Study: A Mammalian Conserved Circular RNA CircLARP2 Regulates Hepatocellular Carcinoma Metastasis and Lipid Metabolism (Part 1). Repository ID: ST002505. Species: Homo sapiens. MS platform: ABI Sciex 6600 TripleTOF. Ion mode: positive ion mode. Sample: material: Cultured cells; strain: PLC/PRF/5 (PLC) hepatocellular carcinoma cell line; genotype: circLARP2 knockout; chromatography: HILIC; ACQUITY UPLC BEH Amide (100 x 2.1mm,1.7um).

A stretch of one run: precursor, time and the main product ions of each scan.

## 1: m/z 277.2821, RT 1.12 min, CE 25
```text
179.1427[7]
259.2047[6]
259.2722[10]
277.2818[999]
```

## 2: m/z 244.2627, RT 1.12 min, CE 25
```text
226.2160[26]
244.2629[999]
```

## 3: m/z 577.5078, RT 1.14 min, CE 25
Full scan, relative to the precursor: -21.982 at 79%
```text
577.5079[999]
```

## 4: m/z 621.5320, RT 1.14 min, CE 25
```text
621.5336[999]
```

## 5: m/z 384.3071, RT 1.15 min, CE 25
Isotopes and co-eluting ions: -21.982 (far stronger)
```text
384.3071[999]
```

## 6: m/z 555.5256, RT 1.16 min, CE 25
```text
256.2630[115]
281.2628[42]
282.2592[999]
555.5259[897]
```

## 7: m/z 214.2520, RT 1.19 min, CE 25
```text
95.0858[14]
179.1062[5]
196.1335[5]
197.0902[5]
198.0977[21]
214.2524[999]
```

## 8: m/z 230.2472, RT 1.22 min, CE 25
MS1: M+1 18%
```text
212.2369[23]
230.2472[999]
```

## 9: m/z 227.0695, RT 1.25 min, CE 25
```text
84.9601[159]
90.9769[447]
102.9706[23]
125.9862[70]
143.9966[118]
158.9637[76]
163.0275[40]
167.0128[25]
184.0991[999]
185.1073[96]
186.2217[25]
212.1260[29]
```

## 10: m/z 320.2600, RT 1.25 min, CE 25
```text
258.2700[14]
262.0112[6]
320.2553[999]
```

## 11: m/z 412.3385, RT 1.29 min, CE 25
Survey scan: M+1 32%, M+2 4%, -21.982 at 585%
```text
412.3384[999]
```

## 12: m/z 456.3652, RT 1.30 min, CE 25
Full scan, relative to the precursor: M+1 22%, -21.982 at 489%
```text
90.9768[5]
184.0722[8]
438.3355[6]
456.3650[999]
```

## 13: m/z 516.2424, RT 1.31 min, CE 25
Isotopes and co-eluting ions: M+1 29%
```text
90.9767[9]
184.0725[9]
516.2423[999]
```

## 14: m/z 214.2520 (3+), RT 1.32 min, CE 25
```text
88.0758[27]
95.0857[75]
112.9791[42]
130.9888[39]
132.9022[17]
133.1007[20]
151.1111[16]
151.1478[19]
155.0696[15]
161.1317[26]
179.1060[28]
179.1427[22]
196.1335[33]
197.0917[27]
197.1170[21]
197.1524[17]
198.0975[86]
214.2524[999]
```

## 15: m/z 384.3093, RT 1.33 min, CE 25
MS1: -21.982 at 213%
```text
80.9481[12]
82.9447[9]
85.0288[311]
88.1121[13]
90.9766[29]
95.0855[9]
97.1018[14]
101.1083[9]
109.1011[12]
135.1165[10]
144.1015[13]
199.9733[9]
205.1949[14]
223.2045[22]
249.0599[18]
325.2356[55]
338.3400[27]
384.3073[999]
```

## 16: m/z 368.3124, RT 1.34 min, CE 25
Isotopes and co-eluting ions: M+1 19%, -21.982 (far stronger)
```text
368.3126[999]
```

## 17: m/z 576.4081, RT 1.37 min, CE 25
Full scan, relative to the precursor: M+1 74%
```text
87.0444[119]
89.0600[944]
121.0648[165]
131.0700[101]
133.0858[999]
147.0799[75]
165.0907[300]
177.1117[406]
191.1060[71]
209.1168[170]
221.1382[93]
233.1897[303]
259.2056[54]
277.2156[711]
321.2422[175]
447.2581[276]
559.3830[567]
576.4101[234]
```

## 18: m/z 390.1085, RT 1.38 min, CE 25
```text
284.2941[426]
328.3202[999]
390.1085[453]
```

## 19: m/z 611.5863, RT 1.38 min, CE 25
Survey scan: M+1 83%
```text
91.0574[33]
184.0728[26]
239.0949[50]
284.2941[116]
285.0094[29]
299.0613[29]
300.0624[25]
309.2941[46]
310.2907[999]
355.0699[115]
356.0695[138]
357.0650[63]
611.5890[907]
```

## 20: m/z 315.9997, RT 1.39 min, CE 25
```text
88.0760[211]
106.0864[999]
232.9281[103]
```

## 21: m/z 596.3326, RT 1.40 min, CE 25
```text
86.0968[28]
184.0729[999]
596.3350[36]
```

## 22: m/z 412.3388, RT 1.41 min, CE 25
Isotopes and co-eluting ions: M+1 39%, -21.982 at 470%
```text
371.1614[13]
412.3385[999]
```

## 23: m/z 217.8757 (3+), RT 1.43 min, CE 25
```text
85.0287[692]
111.0445[222]
112.0476[225]
135.9266[382]
153.9366[999]
155.0698[283]
156.0733[825]
159.0651[644]
173.0809[241]
174.0842[727]
176.9516[247]
183.1003[318]
200.0982[251]
200.2003[364]
201.0762[305]
201.1122[769]
214.0560[549]
304.1913[218]
```

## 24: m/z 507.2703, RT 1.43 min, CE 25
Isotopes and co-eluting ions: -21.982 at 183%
```text
90.9768[6]
146.9811[8]
184.0728[10]
507.2706[999]
```

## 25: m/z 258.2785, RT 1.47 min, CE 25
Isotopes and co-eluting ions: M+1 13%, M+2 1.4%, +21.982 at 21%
```text
240.2684[15]
258.2785[999]
```

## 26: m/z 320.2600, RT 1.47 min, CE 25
```text
320.2554[999]
320.3020[82]
```

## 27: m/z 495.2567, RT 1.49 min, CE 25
```text
86.0968[47]
104.1071[617]
105.1105[158]
166.0682[183]
184.0729[999]
185.0766[267]
211.1353[49]
227.0632[553]
252.1496[24]
269.1102[418]
285.1256[29]
286.1333[71]
312.2609[25]
328.1802[238]
453.2094[29]
477.3161[159]
495.2542[241]
```

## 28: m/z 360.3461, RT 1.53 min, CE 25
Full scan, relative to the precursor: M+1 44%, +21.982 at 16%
```text
88.0219[64]
116.0529[431]
117.0569[38]
118.0487[27]
229.9727[58]
230.9753[31]
231.9703[158]
254.9873[22]
285.0329[17]
298.3102[74]
360.3465[999]
```

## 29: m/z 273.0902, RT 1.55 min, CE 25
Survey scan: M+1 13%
```text
90.9769[21]
129.0180[8]
204.9558[5]
255.2504[8]
273.0900[999]
```

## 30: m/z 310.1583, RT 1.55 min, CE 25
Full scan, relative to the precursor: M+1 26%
```text
90.9770[10]
265.2502[9]
293.1940[5]
310.1582[999]
```

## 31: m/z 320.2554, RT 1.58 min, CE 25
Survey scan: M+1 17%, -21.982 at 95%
```text
320.2553[999]
```

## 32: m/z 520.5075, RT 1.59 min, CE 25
```text
86.0968[48]
104.1072[613]
184.0729[999]
264.2681[28]
502.3286[107]
502.4984[40]
520.5049[34]
```

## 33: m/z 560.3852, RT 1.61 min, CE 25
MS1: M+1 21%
```text
90.9772[89]
104.1067[140]
115.0430[57]
184.0732[999]
213.9845[197]
220.9341[85]
288.9213[248]
405.0071[64]
424.8338[94]
479.0945[64]
```

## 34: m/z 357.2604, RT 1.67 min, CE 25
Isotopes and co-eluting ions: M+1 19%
```text
90.9769[58]
220.9340[93]
288.9213[36]
298.8748[7]
340.3395[6]
357.2593[999]
```

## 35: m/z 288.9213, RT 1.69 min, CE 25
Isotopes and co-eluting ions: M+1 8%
```text
90.9769[999]
220.9341[581]
```

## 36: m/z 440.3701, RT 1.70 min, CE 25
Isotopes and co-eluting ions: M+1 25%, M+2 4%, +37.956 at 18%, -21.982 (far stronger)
```text
231.1850[5]
440.3699[999]
```

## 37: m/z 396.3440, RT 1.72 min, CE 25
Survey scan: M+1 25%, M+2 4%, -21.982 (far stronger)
```text
396.3438[999]
```

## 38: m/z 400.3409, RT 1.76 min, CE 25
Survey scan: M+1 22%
```text
85.0287[573]
144.1017[16]
239.2364[35]
341.2679[120]
400.3392[999]
```

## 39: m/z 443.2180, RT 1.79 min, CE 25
```text
90.9768[238]
105.0194[27]
119.0847[40]
158.9635[104]
170.0467[26]
223.9339[24]
226.9516[38]
238.9073[41]
306.8915[34]
321.2086[26]
323.3425[30]
356.2069[119]
402.2107[38]
443.2189[999]
```

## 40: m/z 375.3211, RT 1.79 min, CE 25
```text
312.3249[105]
313.3286[999]
357.3547[102]
```

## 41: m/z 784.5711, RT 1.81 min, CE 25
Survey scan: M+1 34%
```text
252.2679[42]
282.2785[999]
300.2893[76]
```

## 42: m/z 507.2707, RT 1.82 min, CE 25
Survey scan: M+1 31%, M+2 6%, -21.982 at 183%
```text
359.1821[7]
507.2708[999]
```

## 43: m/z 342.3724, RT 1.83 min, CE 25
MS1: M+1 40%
```text
85.0288[59]
86.0321[17]
282.2789[21]
342.3721[999]
```

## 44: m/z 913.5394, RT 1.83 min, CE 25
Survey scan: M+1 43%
```text
104.1074[22]
429.2602[149]
507.2709[999]
```

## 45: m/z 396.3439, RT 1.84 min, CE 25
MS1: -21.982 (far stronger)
```text
396.3438[999]
```

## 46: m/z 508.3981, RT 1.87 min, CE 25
```text
102.1279[999]
104.1071[317]
184.0735[344]
```

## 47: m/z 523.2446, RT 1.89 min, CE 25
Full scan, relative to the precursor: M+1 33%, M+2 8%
```text
86.0969[25]
104.1072[205]
105.1106[49]
184.0729[999]
185.0764[240]
505.3474[66]
523.2454[966]
```

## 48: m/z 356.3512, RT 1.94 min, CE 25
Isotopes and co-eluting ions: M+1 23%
```text
338.3410[9]
356.3513[999]
```

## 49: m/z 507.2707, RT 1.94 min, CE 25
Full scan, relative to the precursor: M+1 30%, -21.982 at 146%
```text
359.1810[10]
507.2707[999]
```

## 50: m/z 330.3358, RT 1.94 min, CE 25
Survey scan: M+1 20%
```text
312.3250[8]
330.3357[999]
```

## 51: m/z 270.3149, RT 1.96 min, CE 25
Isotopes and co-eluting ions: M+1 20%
```text
81.0703[5]
95.0858[5]
229.2343[5]
252.2038[16]
270.3147[999]
```

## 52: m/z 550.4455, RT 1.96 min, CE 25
```text
86.0968[21]
184.0729[999]
256.2632[50]
550.4470[211]
```

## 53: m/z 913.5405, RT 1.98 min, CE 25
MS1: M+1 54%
```text
104.1073[54]
301.1411[50]
429.2604[550]
507.2712[999]
```

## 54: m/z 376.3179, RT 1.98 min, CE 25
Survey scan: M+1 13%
```text
90.9769[12]
376.3174[999]
```

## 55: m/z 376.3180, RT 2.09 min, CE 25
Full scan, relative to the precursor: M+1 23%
```text
90.9769[16]
376.3174[999]
```

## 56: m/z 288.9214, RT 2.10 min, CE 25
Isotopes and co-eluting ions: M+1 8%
```text
90.9769[999]
220.9341[550]
```

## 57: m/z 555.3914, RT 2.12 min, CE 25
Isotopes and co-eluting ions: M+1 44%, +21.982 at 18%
```text
86.0967[24]
90.9768[21]
104.1072[37]
184.0729[999]
350.8908[30]
421.2076[23]
482.1714[29]
```

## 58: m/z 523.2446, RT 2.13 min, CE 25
```text
86.0967[49]
104.1072[744]
105.1105[161]
184.0729[999]
185.0765[245]
340.2927[23]
505.3469[164]
523.2454[101]
```

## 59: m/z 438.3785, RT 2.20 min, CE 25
```text
89.0600[49]
133.0857[51]
155.0101[34]
239.1484[79]
266.2834[999]
284.2940[526]
364.2602[97]
420.2862[338]
```

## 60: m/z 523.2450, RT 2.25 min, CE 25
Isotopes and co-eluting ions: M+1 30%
```text
85.1014[27]
86.0965[45]
90.9768[44]
95.0857[29]
104.1072[576]
105.1105[151]
184.0730[999]
185.0767[226]
421.2077[26]
431.2188[25]
434.2038[25]
449.2309[74]
450.2843[29]
455.2482[31]
464.1440[24]
477.2474[23]
505.3478[137]
523.2392[321]
```
